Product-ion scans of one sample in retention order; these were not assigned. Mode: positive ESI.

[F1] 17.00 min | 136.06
{"mz": [89.9398,107.9504,117.9347], "RelativeIntensity": [5,22,100]}

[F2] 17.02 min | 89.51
{"mz": [68.9935,75.0992,77.9987,82.9965,83.9889,84.0220,87.0040], "RelativeIntensity": [11,5,100,50,5,6,48]}

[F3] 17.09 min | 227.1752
{"mz": [105.9349,119.9509,120.0237,123.9454,169.9296,209.8734,210.1683], "RelativeIntensity": [10,7,61,6,4,4,100]}

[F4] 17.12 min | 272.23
{"mz": [119.9509,120.0237,180.9456,197.9723,199.9516,215.9827,225.9672,243.9777], "RelativeIntensity": [4,29,5,100,10,12,26,5]}

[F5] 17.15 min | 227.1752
{"mz": [100.1121,209.1647,227.1754], "RelativeIntensity": [11,100,21]}

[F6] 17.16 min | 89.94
{"mz": [50.0613,56.8917,68.9936,71.0348,72.0807,77.9986,82.9965,87.0040], "RelativeIntensity": [4,5,9,5,98,100,69,72]}

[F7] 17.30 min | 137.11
{"mz": [91.9558,95.0854,105.9347,108.9507,118.9354,119.9511,120.0236,123.9453,137.1074], "RelativeIntensity": [5,9,13,5,23,7,100,7,31]}

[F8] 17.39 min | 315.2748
{"mz": [120.0236,207.8692,217.0509,227.1754,233.1272,241.0035,252.8283,270.8388,288.8492], "RelativeIntensity": [26,15,11,18,5,100,71,64,12]}

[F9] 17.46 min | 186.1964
{"mz": [98.0964,100.1121,115.1230,120.0236,141.1387,143.1543,169.1699], "RelativeIntensity": [5,9,100,5,34,6,58]}

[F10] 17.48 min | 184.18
{"mz": [96.0808,98.0964,126.1278,139.1230,167.1543,184.1808], "RelativeIntensity": [24,28,18,100,34,12]}

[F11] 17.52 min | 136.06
{"mz": [89.9398,107.9504,117.9348,120.0236], "RelativeIntensity": [5,18,100,9]}

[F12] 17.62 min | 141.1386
{"mz": [70.0651,96.0808,97.0760,98.0964,108.9614,111.0917,112.0995,120.0236,124.1121,126.1152], "RelativeIntensity": [9,19,15,100,5,10,76,19,59,53]}

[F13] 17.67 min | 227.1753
{"mz": [100.1121,209.1648,227.1755], "RelativeIntensity": [12,100,13]}

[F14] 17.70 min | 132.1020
{"mz": [88.0757,114.0913,120.0236], "RelativeIntensity": [100,12,15]}

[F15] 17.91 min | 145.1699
{"mz": [72.0807,86.0964,100.1121,120.0237,128.0707,128.1434], "RelativeIntensity": [4,47,100,7,5,53]}

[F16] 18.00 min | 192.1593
{"mz": [156.1384,174.1488,192.1594], "RelativeIntensity": [15,100,19]}

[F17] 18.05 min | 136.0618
{"mz": [89.9398,107.9504,108.0442,117.9348,120.0236], "RelativeIntensity": [4,19,4,100,15]}

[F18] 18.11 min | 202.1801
{"mz": [62.0600,84.0807,120.0237,123.1169,128.1070,146.1177,184.1332,184.1697,202.1803], "RelativeIntensity": [6,3,5,10,2,49,2,4,100]}

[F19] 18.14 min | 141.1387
{"mz": [96.0808,98.0964,112.0995,124.1121], "RelativeIntensity": [43,27,7,100]}

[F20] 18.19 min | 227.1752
{"mz": [100.1121,209.1647,227.1754], "RelativeIntensity": [11,100,13]}

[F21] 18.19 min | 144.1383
{"mz": [72.0807,74.0964,84.0807,86.0964,98.0964,100.1121,116.1070,120.0234,126.1278,129.1150,144.1384], "RelativeIntensity": [76,28,5,6,99,100,41,5,44,6,40]}

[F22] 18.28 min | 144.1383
{"mz": [72.0807,73.0839,74.0964,86.0963,98.0964,99.0996,116.1070,126.1279,144.1382], "RelativeIntensity": [100,5,21,5,54,10,25,16,14]}

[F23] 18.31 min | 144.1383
{"mz": [58.0647,72.0807,74.0964,98.0964,100.1121,116.1069,120.0236,126.1278,135.1640,144.1385], "RelativeIntensity": [5,79,33,99,100,37,28,40,5,31]}

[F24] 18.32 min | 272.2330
{"mz": [65.0686,83.1081,95.9833,97.9613,109.8912,120.0237,123.0719,138.0343,181.9084,206.9441,230.8679,234.9768,245.0909,251.1369,253.3175,255.1704,255.8788], "RelativeIntensity": [5,5,4,4,5,100,4,5,6,6,19,6,7,6,7,30,8]}

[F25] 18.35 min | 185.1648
{"mz": [112.0758,120.0237,123.1169,140.1435,166.9332,166.9589,168.1384], "RelativeIntensity": [67,8,54,24,6,8,100]}

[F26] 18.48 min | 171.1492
{"mz": [58.0652,96.0808,113.1074,114.0914,120.0236,136.1122,153.1387,154.1227,154.1592], "RelativeIntensity": [20,32,26,21,6,8,74,100,6]}

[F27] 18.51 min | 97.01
{"mz": [58.0646,60.9864,78.9970,97.0077], "RelativeIntensity": [13,4,100,11]}

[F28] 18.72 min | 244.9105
{"mz": [85.0761,163.9945,165.9923,227.8842,244.9108], "RelativeIntensity": [16,93,100,8,93]}

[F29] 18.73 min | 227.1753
{"mz": [58.0646,120.0237,210.1684], "RelativeIntensity": [12,28,100]}

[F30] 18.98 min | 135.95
{"mz": [58.0646,103.1310,107.9504,117.9349,120.0236], "RelativeIntensity": [18,24,19,100,9]}

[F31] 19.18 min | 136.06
{"mz": [58.0646,66.0374,68.0026,81.0632,85.0643,89.9406,94.9738,97.0788,103.1311,107.9502,117.9349,120.0237], "RelativeIntensity": [38,4,4,5,4,6,4,4,24,16,100,17]}

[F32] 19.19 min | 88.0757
{"mz": [54.0587,58.0646,60.0431,70.0651,71.0492], "RelativeIntensity": [7,49,5,100,17]}

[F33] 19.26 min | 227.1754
{"mz": [50.9675,53.0480,57.0321,58.0646,103.1310,115.1341,120.0238,189.8004,210.1685], "RelativeIntensity": [4,4,5,35,54,5,20,5,100]}

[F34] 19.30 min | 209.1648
{"mz": [58.0646,83.0855,100.1122,103.1310,110.0601,120.0237,127.0867,139.0867,190.9332,192.1384,209.1650], "RelativeIntensity": [11,5,54,13,8,5,58,100,7,9,74]}

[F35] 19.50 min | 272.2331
{"mz": [103.1310,120.0236,226.9280,254.9322,255.1703], "RelativeIntensity": [100,10,30,4,8]}

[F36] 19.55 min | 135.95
{"mz": [58.0646,93.8640,94.9988,100.9241,103.1310,107.9505,117.9349,120.0235,130.0669], "RelativeIntensity": [37,4,4,4,100,16,100,6,4]}

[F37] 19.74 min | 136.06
{"mz": [58.0646,89.9397,103.1310,107.9505,117.9349,120.0238], "RelativeIntensity": [51,5,100,18,82,5]}

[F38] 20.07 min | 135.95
{"mz": [58.0645,74.0965,94.8999,103.1310,107.9503,114.9397,117.9349,120.0238], "RelativeIntensity": [49,4,4,100,7,4,68,5]}

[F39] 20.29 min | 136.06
{"mz": [58.0646,103.1310,107.9505,117.9349], "RelativeIntensity": [18,50,15,100]}

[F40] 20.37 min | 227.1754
{"mz": [58.0646,103.1310,120.0237,210.1684], "RelativeIntensity": [28,75,10,100]}

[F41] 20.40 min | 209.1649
{"mz": [58.0646,100.1122,110.0601,127.0867,139.0867,192.1385,209.1650], "RelativeIntensity": [9,53,9,59,100,9,66]}

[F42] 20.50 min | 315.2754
{"mz": [86.8652,103.1310,120.0237,124.9838,130.9206,139.8788,152.0006,163.1086,195.7826,210.2645,227.1757,241.0041,252.8284,253.1452,270.8390,288.8514,290.7135,298.2009], "RelativeIntensity": [5,32,9,6,4,5,5,6,5,6,14,13,100,6,82,7,5,13]}

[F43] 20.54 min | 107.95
{"mz": [51.4507,54.5035,55.5415,57.3007,58.0646,60.4458,62.6772,66.2100,74.5857,76.3047,76.7540,81.3866,82.5307,89.9399,94.6359,97.2227,103.1310], "RelativeIntensity": [6,6,5,6,59,6,5,5,6,6,6,6,6,49,6,5,100]}

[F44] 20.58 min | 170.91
{"mz": [51.9902,58.0647,77.9688,80.9392,103.1310,120.0238,140.0855,152.9038,167.0035], "RelativeIntensity": [7,59,6,5,100,11,6,12,7]}

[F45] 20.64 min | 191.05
{"mz": [58.0646,98.9766,103.1310,116.9872,119.0029,126.9717,129.9587,144.9822,145.9901,146.9978,162.9565,162.9927,175.9642], "RelativeIntensity": [10,7,17,36,18,4,95,100,29,13,9,8,20]}

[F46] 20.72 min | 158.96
{"mz": [58.0646,96.9610,103.1310,109.0978,114.0916,114.9716,117.9350,120.0232,124.9673,128.9510,140.1071,140.9530], "RelativeIntensity": [30,100,50,4,7,34,6,5,15,19,21,5]}

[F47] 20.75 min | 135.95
{"mz": [58.0646,103.1310,107.9505,117.9349], "RelativeIntensity": [25,22,18,100]}

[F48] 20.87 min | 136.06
{"mz": [58.0647,103.1310,107.9505,117.9349], "RelativeIntensity": [33,42,19,100]}

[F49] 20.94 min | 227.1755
{"mz": [52.9502,58.0646,81.9844,83.0931,86.1167,103.1308,111.9895,164.9134,165.1617,173.9909,175.8943,210.1684,214.2265], "RelativeIntensity": [4,40,5,4,4,27,6,4,5,5,5,100,5]}

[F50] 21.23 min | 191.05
{"mz": [58.0647,98.9766,103.1311,116.9873,119.0029,129.9587,144.9823,145.9900,146.9977,162.9564,162.9929,175.9642], "RelativeIntensity": [8,8,5,39,18,97,100,40,14,8,10,20]}

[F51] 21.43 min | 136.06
{"mz": [58.0647,73.8958,80.8877,85.9180,103.1310,107.9504,117.9349,120.0235,131.8751], "RelativeIntensity": [39,4,4,5,51,21,100,5,4]}

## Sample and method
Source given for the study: environmental samples
Mass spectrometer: LTQ Orbitrap Velos Pro
Time: day 14
Setting: West Elk stream
Material: stream water
Microcosm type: biotic
Health: hydraulic fracturing unimpacted
Treatment: DBNPA biocide
Data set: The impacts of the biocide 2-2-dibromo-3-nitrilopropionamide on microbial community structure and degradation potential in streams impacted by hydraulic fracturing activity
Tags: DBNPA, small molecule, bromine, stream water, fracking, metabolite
